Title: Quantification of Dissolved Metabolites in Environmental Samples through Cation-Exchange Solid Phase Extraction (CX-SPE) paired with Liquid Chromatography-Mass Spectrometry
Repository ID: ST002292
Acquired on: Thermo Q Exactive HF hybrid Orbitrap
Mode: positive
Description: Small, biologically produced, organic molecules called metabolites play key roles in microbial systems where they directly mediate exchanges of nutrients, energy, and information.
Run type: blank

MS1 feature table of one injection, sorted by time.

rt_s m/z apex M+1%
572 150.112 1.8e4 -
572 416.215 1.8e4 -
572 218.211 1.5e4 -
572 403.234 1.3e4 -
573 189.074 1.7e4 -
573 222.113 1.5e4 -
573 250.178 1.4e4 -
573 68.462 1.4e4 -
574 178.058 2.7e4 -
574 397.974 2.3e4 -
574 319.055 2.0e4 -
574 170.092 1.3e4 -
575 251.055 6.6e4 -
575 139.988 2.6e4 -
575 411.260 1.8e4 -
575 96.058 1.3e4 -
576 133.063 2.9e4 -
576 580.687 2.0e4 -
576 150.091 1.6e4 -
576 152.118 1.4e4 -
576 105.034 1.4e4 -
577 106.053 5.5e4 -
577 561.209 1.9e4 -
577 128.071 1.7e4 -
577 178.108 1.7e4 -
578 412.390 7.0e4 -
578 354.336 4.4e4 -
578 115.050 3.6e4 -
578 136.971 2.1e4 -
578 219.047 1.8e4 -
578 104.107 1.8e4 -
578 515.988 1.7e4 -
578 233.915 1.7e4 -
578 256.264 1.6e4 -
579 233.112 1.6e4 -
579 140.107 1.5e4 -
579 191.018 1.2e4 -
580 406.203 3.5e4 -
580 157.170 3.3e4 -
580 242.223 2.8e4 -
580 475.705 2.4e4 -
580 167.154 1.9e4 -
580 498.147 1.8e4 -
580 289.176 1.7e4 -
580 397.580 1.7e4 -
580 89.060 1.5e4 -
580 532.439 2.7e4 -
580 525.105 2.2e4 -
580 138.969 1.9e4 -
581 136.022 5.8e4 -
581 430.023 2.6e4 -
581 281.150 1.9e4 -
581 272.152 1.8e4 -
582 79.042 2.2e4 -
582 298.176 2.0e4 -
582 175.108 2.0e4 -
582 340.041 1.8e4 -
582 485.134 1.7e4 -
582 300.885 1.6e4 -
583 84.081 1.6e4 -
583 185.129 1.5e4 -
584 189.019 2.3e4 -
584 401.248 1.8e4 -
584 96.058 1.6e4 -
584 315.301 1.4e4 -
584 183.101 1.3e4 -
585 296.053 2.5e4 -
585 165.066 2.3e4 -
585 421.173 2.0e4 -
585 220.133 1.5e4 -
585 111.081 1.5e4 -
585 243.134 1.2e4 -
586 133.063 2.6e4 -
586 97.065 1.7e4 -
586 85.040 1.7e4 -
586 421.582 1.7e4 -
586 181.170 1.6e4 -
586 202.180 1.6e4 -
586 112.040 1.5e4 -
586 158.118 1.5e4 -
587 173.071 2.0e4 -
587 492.238 1.9e4 -
587 372.961 1.6e4 -
588 141.066 1.5e4 -
589 540.231 2.0e4 -
589 434.039 1.7e4 -
589 463.136 1.7e4 -
589 214.180 1.5e4 -
589 486.019 1.5e4 -
589 218.211 1.4e4 -
589 137.071 1.4e4 -
591 452.322 1.7e4 -
591 194.129 1.4e4 -
591 67.030 1.4e4 -
592 103.956 2.1e4 -
592 351.991 1.8e4 -
592 448.692 1.3e4 -
593 227.252 1.8e4 -
593 150.091 1.6e4 -
593 147.055 1.6e4 -
